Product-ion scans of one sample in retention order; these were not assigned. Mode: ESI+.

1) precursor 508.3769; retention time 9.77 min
508.3774 / 999
438.2948 / 167
490.3680 / 73
288.1559 / 67
384.2522 / 62
393.2184 / 37
424.2843 / 37
505.3468 / 36
230.1235 / 34
219.1584 / 34
439.3089 / 25
254.1230 / 24
385.2643 / 24
234.1101 / 21
254.1438 / 21
383.2400 / 21
411.2957 / 21
297.1885 / 19
439.3749 / 19
359.2406 / 18
491.3626 / 18
352.2227 / 17
371.1226 / 17
275.1501 / 17
420.2823 / 17
453.3179 / 17
256.1301 / 17
204.0732 / 16
274.1356 / 16
356.2278 / 16
179.1063 / 16
318.8015 / 16
444.3723 / 16
183.1181 / 15
203.1101 / 15
263.0832 / 15

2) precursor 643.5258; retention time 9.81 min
643.5240 / 999
626.4261 / 111
264.1238 / 107
641.3473 / 104
125.0351 / 94
521.1564 / 87
340.3003 / 84
237.1788 / 81
496.2787 / 81
564.4579 / 79
627.5182 / 76
197.1549 / 73
341.3103 / 73
241.1931 / 70
354.2582 / 67
315.1805 / 66
220.0488 / 64
420.2755 / 63
313.8462 / 61
403.3215 / 61
237.1275 / 59
641.5915 / 59
541.3046 / 58
613.5978 / 56
427.2833 / 55
605.5527 / 50
331.1292 / 47
343.2990 / 47
346.2661 / 42
549.4590 / 41
641.6561 / 39
307.9413 / 38
307.3043 / 37
468.3759 / 35
641.1880 / 35
391.3010 / 31

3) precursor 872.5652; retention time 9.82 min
599.4994 / 999
600.5073 / 371
813.5583 / 151
870.6394 / 90
814.5536 / 86
277.2118 / 84
573.4786 / 77
184.0726 / 73
601.5164 / 72
815.5461 / 66
575.5106 / 59
247.2104 / 55
297.0884 / 55
574.4855 / 55
179.1409 / 52
556.0277 / 51
187.0704 / 50
220.0350 / 49
597.3937 / 48
321.1363 / 47
791.5721 / 46
872.5729 / 44
308.1859 / 43
769.5990 / 42
593.4362 / 41
806.4724 / 41
351.2494 / 41
422.2584 / 41
643.4511 / 41
423.2707 / 40
263.2334 / 39
784.5734 / 39
852.6971 / 39
189.1219 / 38
349.1774 / 38
310.1044 / 37

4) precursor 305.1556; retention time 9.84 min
305.1554 / 999
241.1304 / 133
239.8761 / 131
178.9669 / 88
175.1227 / 83
265.1641 / 76

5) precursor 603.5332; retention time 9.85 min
490.3106 / 999
603.5247 / 598
488.3075 / 441
267.0880 / 370
243.2120 / 345
494.2759 / 338
601.4173 / 320
416.2458 / 295
463.2968 / 292
490.3863 / 292
392.3537 / 267
489.3250 / 267
488.4963 / 256
455.3228 / 249
473.3383 / 249
457.4476 / 245
229.0074 / 242
377.1828 / 242
225.1293 / 238
489.3011 / 235
358.1599 / 231
205.1160 / 228
297.1354 / 224
601.5588 / 224
190.1238 / 217
280.3014 / 213
332.2700 / 210
177.0893 / 206
264.1181 / 206
600.4236 / 203
283.2583 / 199
493.2703 / 199
292.2171 / 192
363.1767 / 192
483.3715 / 192
491.3366 / 192

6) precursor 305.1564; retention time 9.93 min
305.1553 / 999
250.0977 / 143
233.9057 / 110

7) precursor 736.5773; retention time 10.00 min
734.5912 / 999
472.3638 / 244
498.3754 / 217
474.3782 / 216
276.2690 / 179
236.1503 / 95
473.3709 / 72
538.4902 / 65
733.5817 / 62
475.3784 / 60
732.5858 / 55
277.2688 / 53
470.3546 / 48
499.3803 / 46
510.5029 / 46
376.3192 / 45
280.2648 / 45
597.4924 / 43
526.5063 / 36
496.3593 / 34
456.3625 / 33
454.3491 / 33
593.5470 / 32
556.5154 / 31
370.3230 / 28
481.3624 / 27
476.3922 / 26
721.5688 / 25
540.5176 / 24
592.5564 / 24
472.4675 / 24
511.5036 / 24
478.3448 / 24
558.5187 / 23
197.0836 / 23
480.3534 / 23

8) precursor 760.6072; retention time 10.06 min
760.6086 / 999
758.5925 / 479
498.3796 / 452
496.3634 / 161
499.3825 / 141
480.3711 / 81
236.1504 / 58
497.3679 / 46
500.3806 / 34
184.0724 / 28
481.3713 / 22
478.3542 / 22
535.3024 / 14
359.0316 / 13
540.5034 / 13
577.5235 / 12
549.4989 / 11
237.1529 / 11
276.2672 / 11
482.3721 / 10

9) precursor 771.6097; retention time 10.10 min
771.6107 / 999
515.3697 / 116
494.3900 / 72
489.3530 / 66
493.3842 / 59
578.5243 / 54
468.3768 / 46
467.3692 / 44
577.5230 / 40
495.3888 / 37
579.5369 / 35
516.3758 / 35
490.3572 / 31
512.3535 / 28
600.4961 / 26
599.4984 / 24
580.5363 / 18
469.3715 / 16
631.5704 / 16
769.6117 / 14
195.0960 / 13
285.0081 / 12
603.5270 / 11
767.6273 / 11
421.0227 / 10
265.2521 / 10
735.5891 / 10
542.1988 / 10
355.0641 / 10
400.2516 / 10
429.0799 / 10
513.3985 / 10
347.1790 / 9
768.5840 / 9
195.0013 / 8
339.2828 / 8

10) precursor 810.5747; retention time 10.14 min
337.2726 / 999
599.5031 / 273
362.1606 / 264
493.3876 / 217
338.2765 / 125
467.3716 / 118
577.5131 / 93
617.5090 / 92
363.1648 / 84
380.1729 / 81
263.2466 / 80
334.1631 / 79
643.5136 / 75
494.3830 / 74
578.5286 / 66
320.1483 / 64
316.1470 / 63
510.3903 / 57
601.5071 / 54
290.1774 / 53
272.1647 / 51
600.5001 / 51
535.2870 / 51
314.1405 / 46
457.4041 / 45
531.4034 / 42
808.7661 / 42
360.1514 / 41
298.1451 / 41
807.5585 / 40
335.1585 / 39
293.2045 / 38
652.4744 / 37
511.3916 / 35
525.4688 / 34
189.1275 / 33

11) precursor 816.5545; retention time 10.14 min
816.5491 / 999
283.1151 / 231
815.0345 / 145
814.5259 / 108
535.2886 / 101
754.5316 / 61
317.1548 / 61
759.5043 / 60
704.4304 / 57
293.1710 / 56
756.5468 / 56
245.2244 / 53
639.4869 / 52
303.1238 / 49
363.1735 / 49
381.1847 / 48
599.5110 / 48
353.1915 / 47
645.4135 / 46
274.1590 / 44
374.2766 / 41
380.1489 / 39
417.2140 / 38
537.2991 / 37
281.0991 / 37
325.1342 / 37
248.1036 / 36
814.6251 / 36
340.2804 / 35
359.2821 / 35
290.1406 / 34
273.2200 / 33
299.1532 / 33
435.4381 / 32
536.3012 / 32
647.4889 / 31

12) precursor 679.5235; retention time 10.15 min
391.2607 / 999
335.1925 / 686
595.4648 / 441
392.2561 / 412
336.2127 / 343
596.4722 / 321
483.3425 / 318
437.3385 / 238
564.5002 / 230
465.3349 / 224
677.4477 / 215
375.3697 / 211
396.3292 / 208
563.5040 / 207
279.1349 / 199
239.2356 / 191
676.6961 / 191
409.2711 / 190
293.0671 / 175
466.3269 / 169
583.5160 / 163
522.3879 / 161
313.2765 / 153
472.3486 / 153
463.3266 / 152
677.4078 / 146
237.2235 / 144
279.1949 / 144
610.5615 / 135
631.4146 / 135
645.5677 / 135
459.0630 / 130
495.2545 / 128
621.4308 / 125
353.2150 / 122
383.3266 / 119

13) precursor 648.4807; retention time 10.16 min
286.1443 / 999
378.2307 / 884
406.2246 / 490
337.2321 / 311
332.1494 / 302
491.3506 / 226
379.2419 / 216
177.0915 / 206
265.1769 / 206
645.5425 / 200
276.1613 / 187
490.3471 / 178
360.2248 / 167
648.4771 / 159
646.5522 / 146
178.1950 / 142
469.3628 / 141
368.1667 / 136
462.2808 / 127
559.4206 / 127
333.2158 / 123
221.0445 / 122
190.1233 / 119
204.1399 / 118
245.1146 / 116
531.3789 / 111
247.1298 / 110
193.1150 / 107
337.1966 / 107
322.1671 / 105
417.2769 / 100
198.0973 / 98
258.0741 / 97
226.1171 / 96
307.2025 / 96
288.1406 / 95

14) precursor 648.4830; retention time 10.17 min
286.1450 / 999
304.1546 / 771
378.2307 / 610
322.1604 / 358
379.2288 / 325
245.1185 / 321
490.3501 / 282
406.2192 / 279
190.1264 / 243
305.1508 / 222
645.5323 / 178
276.1559 / 177
188.1117 / 161
258.1478 / 160
287.1439 / 152
291.1938 / 144
265.1775 / 140
177.0876 / 131
323.1609 / 129
263.2025 / 119
648.4802 / 115
258.1135 / 112
646.6243 / 111
240.1214 / 108
294.1067 / 108
360.2260 / 108
193.1266 / 105
589.1307 / 105
434.2989 / 104
332.2341 / 99
264.1418 / 95
219.2089 / 93
407.2116 / 93
176.1043 / 90
262.2179 / 90
264.2585 / 90

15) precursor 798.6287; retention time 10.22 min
798.6277 / 999
515.3682 / 212
516.3721 / 94
619.4749 / 86
195.1012 / 80
603.5256 / 78
625.5249 / 78
493.3972 / 71
796.6288 / 40
445.3574 / 37
502.4115 / 36
604.5227 / 36
316.1536 / 35
741.5676 / 34
743.4567 / 33
256.9812 / 32
795.8474 / 31
494.3875 / 31
795.6125 / 31
748.5776 / 30
593.3547 / 29
720.5781 / 29
211.1483 / 28
195.0024 / 27
796.5709 / 27
363.1645 / 26
178.0067 / 26
249.0729 / 25
486.3373 / 25
259.1510 / 25
620.4653 / 25
597.4874 / 24
742.5705 / 23
568.2515 / 23
645.7220 / 22
525.3632 / 22

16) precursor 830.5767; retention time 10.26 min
830.5746 / 999
253.1436 / 79
771.6121 / 76
334.1623 / 72
288.1512 / 59
493.3935 / 57
827.5895 / 57
643.5262 / 56
335.1634 / 52
297.1364 / 48
219.0961 / 45
599.5134 / 44
306.1651 / 44
773.6003 / 42
722.4988 / 42
828.5815 / 41
290.2208 / 40
311.2924 / 39
659.4212 / 39
231.0974 / 38
313.1774 / 38
217.0843 / 38
575.5593 / 37
718.4349 / 37
389.2484 / 37
658.4353 / 36
252.1283 / 36
775.6286 / 36
295.0844 / 36
770.5704 / 35
774.5411 / 35
173.1166 / 33
607.4330 / 32
217.1040 / 32
828.9946 / 32
719.4477 / 31

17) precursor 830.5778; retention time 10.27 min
830.5748 / 999
828.5472 / 143
493.3883 / 84
771.6091 / 84
827.6448 / 78
658.4348 / 73
770.5536 / 70
334.1662 / 53
288.1534 / 53
771.5549 / 50
229.1077 / 48
277.1394 / 46
249.1085 / 43
409.2657 / 42
564.5779 / 42
828.6196 / 39
500.1867 / 36
827.5963 / 36
648.4648 / 36
258.1479 / 35
277.1064 / 35
301.2075 / 35
306.1700 / 35
699.0845 / 35
769.5671 / 35
177.1273 / 34
533.2463 / 33
238.2231 / 33
316.1519 / 32
328.0886 / 32
705.4924 / 32
359.0491 / 32
464.2965 / 31
533.3986 / 31
297.1319 / 31
407.2416 / 31

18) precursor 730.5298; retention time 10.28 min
730.5194 / 999
239.0925 / 841
472.3618 / 431
237.0746 / 416
477.3168 / 383
728.5161 / 366
257.1014 / 307
294.1335 / 255
591.5419 / 233
589.5218 / 219
498.3814 / 215
470.3493 / 179
496.3648 / 150
313.1247 / 144
312.1422 / 133
643.5031 / 128
474.3786 / 125
392.2816 / 122
590.5290 / 121
249.1099 / 117
727.6830 / 102
592.5513 / 102
598.4913 / 99
614.6174 / 97
284.1772 / 92
418.3048 / 92
221.0739 / 91
393.2093 / 89
322.1972 / 88
416.2213 / 88
456.3683 / 87
478.3334 / 87
181.0906 / 86
393.2928 / 84
669.5537 / 84
295.1220 / 83

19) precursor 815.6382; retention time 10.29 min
815.6389 / 999
227.1317 / 104
813.6274 / 97
211.0989 / 93
606.5505 / 88
531.3617 / 64
344.1414 / 63
267.1570 / 62
627.5159 / 62
293.1377 / 60
228.1349 / 58
533.3843 / 57
774.9575 / 57
811.5992 / 56
323.2235 / 53
265.1096 / 52
495.4359 / 52
513.4041 / 51
531.6531 / 50
184.0724 / 50
237.1151 / 46
290.1678 / 46
380.1705 / 45
510.3967 / 45
643.5466 / 45
494.3913 / 44
281.1077 / 44
812.8163 / 44
532.3677 / 43
664.5313 / 43
379.3206 / 42
265.2456 / 41
326.1319 / 41
512.3973 / 41
592.3098 / 41
411.0760 / 41

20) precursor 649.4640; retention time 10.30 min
649.4628 / 999
647.4506 / 277
537.3373 / 148
213.0765 / 69
286.1517 / 52
590.4529 / 50
211.0616 / 46
213.1055 / 44
345.2261 / 43
297.1727 / 42
294.1424 / 41
557.5333 / 40
237.1168 / 40
287.1565 / 37
229.0805 / 37
193.0445 / 35
364.3680 / 35
319.1914 / 34
550.4838 / 33
535.3421 / 32
537.3989 / 31
378.2283 / 31
322.1548 / 30
333.1661 / 30
646.6536 / 30
253.0686 / 29
214.0930 / 28
388.2276 / 28
539.3450 / 27
423.1918 / 27
304.1534 / 26
379.2285 / 26
426.2162 / 26
536.3632 / 26
536.4459 / 26
614.5474 / 26

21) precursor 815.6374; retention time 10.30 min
815.6393 / 999
531.3741 / 173
227.1287 / 122
813.6161 / 110
463.3014 / 105
532.3593 / 99
812.6245 / 73
627.5227 / 68
757.6000 / 67
521.3765 / 67
464.2980 / 60
733.4105 / 58
229.1355 / 57
511.3965 / 55
703.9252 / 55
366.2197 / 54
599.4855 / 54
645.5141 / 52
190.1706 / 49
646.2678 / 49
198.1138 / 49
795.6503 / 48
517.4089 / 48
509.3873 / 47
759.4841 / 45
662.4925 / 44
731.5085 / 44
770.5949 / 44
813.5293 / 44
461.2689 / 42
510.3889 / 42
580.5443 / 42
600.5070 / 42
313.2716 / 41
617.2294 / 40
228.1312 / 39

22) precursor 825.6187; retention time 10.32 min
334.1651 / 999
352.1742 / 604
316.1546 / 123
306.1707 / 118
335.1671 / 111
353.1868 / 107
332.1478 / 90
823.6160 / 87
770.5577 / 72
350.1531 / 66
288.1631 / 65
307.1614 / 62
333.1465 / 52
411.1766 / 50
298.1441 / 49
333.2005 / 48
227.0699 / 47
235.1664 / 47
242.1557 / 46
594.4332 / 46
265.1113 / 45
305.1366 / 44
543.3728 / 43
297.1239 / 43
228.1398 / 42
261.1476 / 42
418.2925 / 42
340.2043 / 42
295.1228 / 39
251.1370 / 39
243.1378 / 38
249.1087 / 38
581.3702 / 38
658.4526 / 38
600.5057 / 37
464.2870 / 36

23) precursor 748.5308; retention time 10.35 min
748.5345 / 999
745.5385 / 703
746.5806 / 542
746.5347 / 359
666.5270 / 226
744.5470 / 224
688.5119 / 205
667.5356 / 201
605.5560 / 199
479.3763 / 172
575.5048 / 131
684.5073 / 128
577.5068 / 106
578.5219 / 105
685.5107 / 105
689.5117 / 102
636.4037 / 97
690.5235 / 95
734.6151 / 95
213.1369 / 91
730.6093 / 86
251.0846 / 84
294.1369 / 82
746.1927 / 81
745.6159 / 79
480.3683 / 78
270.1045 / 74
491.3731 / 74
492.3550 / 74
606.5513 / 70
526.8470 / 68
637.4869 / 68
290.1894 / 64
485.4330 / 64
267.1402 / 63
496.3030 / 63

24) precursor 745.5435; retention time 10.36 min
745.5458 / 999
600.5048 / 337
601.5125 / 286
742.5254 / 266
251.0888 / 178
688.5139 / 166
685.5193 / 157
743.5338 / 153
684.5164 / 143
308.1499 / 128
253.1120 / 115
689.5339 / 113
309.1486 / 112
666.5344 / 101
484.3670 / 100
632.4221 / 94
605.5648 / 83
236.1532 / 80
269.1065 / 80
599.5099 / 79
602.5139 / 73
636.4174 / 72
320.2622 / 62
400.3782 / 59
572.3985 / 58
239.1907 / 57
177.1702 / 56
203.1790 / 55
235.1120 / 53
260.1307 / 51
262.1512 / 50
381.2296 / 50
322.3084 / 49
193.1621 / 48
633.4018 / 48
234.1488 / 48

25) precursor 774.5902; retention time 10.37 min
774.5935 / 999
493.3844 / 358
195.0073 / 181
771.6219 / 173
772.6063 / 164
512.3787 / 157
355.0685 / 152
372.1177 / 131
771.5328 / 131
603.5408 / 105
715.4980 / 101
435.0115 / 97
755.6299 / 97
499.3910 / 97
494.4117 / 94
578.5132 / 94
404.3634 / 91
203.1800 / 85
319.1195 / 85
265.2496 / 83
517.3859 / 83
719.4450 / 82
504.2885 / 81
299.1726 / 78
491.3798 / 78
730.7556 / 77
391.2882 / 76
739.4303 / 76
635.9788 / 72
758.2695 / 68
239.1331 / 66
608.0205 / 66
340.3013 / 65
371.1006 / 65
757.5604 / 65
759.6179 / 63

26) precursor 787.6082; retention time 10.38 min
787.6067 / 999
493.3872 / 328
784.4809 / 276
785.4918 / 225
184.0693 / 160
531.3722 / 149
313.2691 / 129
758.5993 / 120
531.4162 / 115
759.6105 / 111
505.3502 / 100
577.5246 / 99
483.3694 / 90
236.1481 / 89
603.5222 / 79
267.2699 / 71
265.2637 / 70
235.0955 / 68
510.3868 / 68
566.3229 / 68
600.5106 / 66
455.3516 / 63
551.4892 / 62
185.0719 / 60
429.2788 / 60
751.5808 / 60
730.5659 / 57
760.6033 / 56
686.5004 / 55
494.4243 / 54
319.3345 / 53
335.2370 / 53
415.2509 / 53
325.2129 / 50
734.6205 / 50
701.5438 / 49

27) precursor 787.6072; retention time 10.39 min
787.6069 / 999
784.4813 / 362
505.3416 / 350
785.4973 / 341
493.3940 / 288
184.0738 / 238
531.3717 / 200
785.5908 / 191
530.3838 / 148
185.0744 / 137
416.2814 / 127
599.4962 / 126
282.1603 / 123
603.5303 / 122
578.5161 / 117
275.1769 / 111
215.1384 / 109
758.6063 / 108
730.8160 / 105
510.3826 / 102
479.3729 / 100
784.6116 / 100
321.2749 / 95
487.3859 / 95
439.3504 / 94
588.5253 / 94
783.5364 / 90
211.0972 / 87
622.4214 / 87
509.4351 / 86
512.3826 / 85
395.1500 / 83
491.3765 / 82
343.2607 / 80
507.4232 / 80
549.0862 / 79

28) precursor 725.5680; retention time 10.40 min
250.1431 / 999
308.1447 / 267
208.1342 / 243
294.1343 / 197
722.6000 / 191
382.2202 / 189
309.1522 / 157
452.3451 / 149
248.1306 / 125
234.1568 / 114
723.5804 / 113
597.4781 / 104
263.2428 / 99
549.4869 / 99
581.5450 / 96
624.4948 / 95
205.1255 / 93
496.2752 / 92
251.0882 / 91
725.5618 / 87
397.2674 / 86
625.5146 / 85
604.5403 / 83
252.1632 / 82
199.0559 / 81
241.1178 / 80
539.2623 / 76
340.2063 / 74
723.6262 / 74
708.5895 / 72
565.3246 / 71
660.6227 / 70
626.5569 / 69
312.2170 / 69
326.1649 / 69
480.3301 / 69

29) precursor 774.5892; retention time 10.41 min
774.5853 / 999
758.5986 / 166
772.6130 / 136
693.9799 / 131
499.3920 / 126
195.0087 / 124
759.5828 / 121
771.6022 / 120
740.4254 / 110
299.0640 / 97
494.3997 / 93
717.5369 / 90
241.1998 / 89
184.0746 / 88
493.3869 / 87
771.5344 / 87
261.1681 / 85
484.2030 / 82
577.5160 / 82
687.5157 / 82
492.3852 / 78
297.2888 / 75
482.3877 / 71
604.5248 / 70
371.0950 / 69
339.2841 / 67
363.1714 / 67
512.3615 / 67
515.4049 / 66
741.4370 / 66
772.7817 / 66
498.3708 / 65
583.4500 / 64
757.6373 / 63
618.5167 / 61
289.1949 / 60

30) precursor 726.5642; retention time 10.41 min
250.1413 / 999
400.2318 / 462
470.3521 / 437
452.3343 / 392
484.3583 / 376
294.1351 / 366
724.5987 / 360
471.3514 / 327
603.5466 / 327
666.5349 / 325
340.2144 / 268
723.6148 / 251
178.1329 / 235
300.2094 / 219
557.3096 / 212
608.3932 / 210
723.5890 / 210
461.3748 / 208
454.2524 / 202
209.1399 / 200
263.2391 / 198
585.4904 / 198
597.4827 / 194
201.1221 / 190
598.4957 / 180
284.1832 / 178
391.2867 / 168
453.3393 / 161
208.1409 / 157
239.1883 / 157
422.3506 / 155
190.1308 / 153
278.1399 / 153
604.5270 / 153
327.1407 / 151
291.1543 / 149

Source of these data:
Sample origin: Trachymyrmex septentrionalis fungus garden
Acquired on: maXis
Study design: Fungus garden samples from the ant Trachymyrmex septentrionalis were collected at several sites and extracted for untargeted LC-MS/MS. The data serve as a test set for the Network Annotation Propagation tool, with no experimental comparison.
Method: C18 reversed phase, ESI, maXis Q-TOF
Extract: dichloromethane/methanol
Material: fungus garden
Title: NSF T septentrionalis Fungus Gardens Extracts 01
